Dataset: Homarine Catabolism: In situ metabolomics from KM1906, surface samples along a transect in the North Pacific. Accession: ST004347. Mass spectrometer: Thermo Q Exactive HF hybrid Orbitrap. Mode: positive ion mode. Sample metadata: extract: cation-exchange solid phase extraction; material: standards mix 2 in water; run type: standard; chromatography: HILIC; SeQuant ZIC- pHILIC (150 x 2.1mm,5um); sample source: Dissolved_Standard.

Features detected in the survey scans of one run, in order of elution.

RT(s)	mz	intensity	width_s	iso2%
330	93.045	3.9e4	85	-
331	184.120	8.4e4	45	-
331	89.080	4.7e4	72	-
331	60.058	4.0e4	22	-
331	198.128	3.7e4	12	-
331	191.164	3.0e4	21	-
331	202.144	2.9e4	9	-
331	332.280	2.8e4	91	-
331	327.079	2.7e4	10	-
332	125.700	7.7e4	25	-
332	126.435	7.6e4	14	-
332	151.012	6.9e4	123	-
332	162.009	4.9e4	56	-
332	250.051	3.8e4	9	-
332	302.306	3.5e4	63	-
332	169.123	3.0e4	13	-
332	288.254	3.0e4	49	-
333	107.086	2.7e4	34	-
334	151.097	4.8e4	47	-
334	229.015	3.3e4	19	-
334	143.155	3.0e4	17	-
336	141.114	1.2e5	107	-
336	126.435	7.1e4	5	-
336	313.176	4.1e4	37	-
336	164.022	4.1e4	4	-
336	230.175	3.7e4	62	-
336	239.149	3.4e4	8	-
336	269.211	3.3e4	51	-
336	193.134	3.1e4	9	-
336	97.065	3.0e4	14	-
336	334.311	2.9e4	14	-
337	227.184	5.0e4	25	-
337	425.267	4.9e4	22	-
337	411.990	4.6e4	22	-
337	196.108	4.3e4	14	-
337	132.075	3.5e4	37	-
337	101.108	2.8e4	10	-
338	252.122	1.7e5	26	-
338	227.176	5.1e4	14	-
338	170.030	4.2e4	23	-
338	99.092	4.2e4	28	-
338	245.195	4.1e4	19	-
338	216.196	4.0e4	85	-
338	115.965	3.9e4	14	-
338	134.118	3.9e4	40	-
338	211.170	3.8e4	72	-
338	709.515	3.2e4	7	-
338	86.097	3.1e4	9	-
338	172.153	2.5e4	6	-
339	125.091	7.4e4	158	-
339	376.047	6.7e4	27	-
339	227.290	5.9e4	9	-
339	173.101	4.5e4	14	-
339	110.060	3.1e4	8	-
339	416.374	3.0e4	6	-
339	144.085	1.1e5	53	-
339	186.953	5.7e4	91	-
339	229.073	3.0e4	7	-
340	398.994	6.0e4	68	-
340	439.354	5.2e4	30	-
340	359.205	3.7e4	6	-
340	264.160	3.0e4	5	-
340	257.153	2.7e4	6	-
340	117.103	2.5e4	14	-
341	128.073	9.6e4	29	-
341	253.131	6.6e4	22	-
341	150.066	5.3e4	17	-
341	233.112	4.2e4	73	-
341	149.052	3.8e4	26	-
341	246.243	3.8e4	44	-
341	150.113	2.9e4	16	-
341	213.160	2.9e4	12	-
341	193.159	2.8e4	10	-
341	156.102	2.7e4	12	-
342	463.401	7.7e4	16	-
342	157.170	4.8e4	80	-
342	421.105	3.7e4	6	-
342	132.066	3.4e4	35	-
342	454.372	3.2e4	12	-
343	128.067	5.6e4	27	-
343	89.071	4.4e4	19	-
343	288.254	3.3e4	4	-
343	115.076	3.3e4	11	-
343	330.264	3.3e4	5	-
343	340.348	2.8e4	8	-
343	318.300	2.5e4	5	-
344	150.066	6.6e4	8	-
344	110.072	4.3e4	10	-
344	663.455	3.7e4	43	-
345	167.093	7.5e4	27	-
345	289.041	6.1e4	32	-
345	208.170	4.5e4	92	-
346	453.005	4.2e4	25	-
346	316.088	2.5e4	4	-
347	140.126	2.9e4	58	-
348	205.086	3.5e4	12	-
348	257.153	3.4e4	35	-
348	211.108	2.6e4	17	-
349	267.059	4.4e4	28	-
349	97.017	3.5e4	55	-
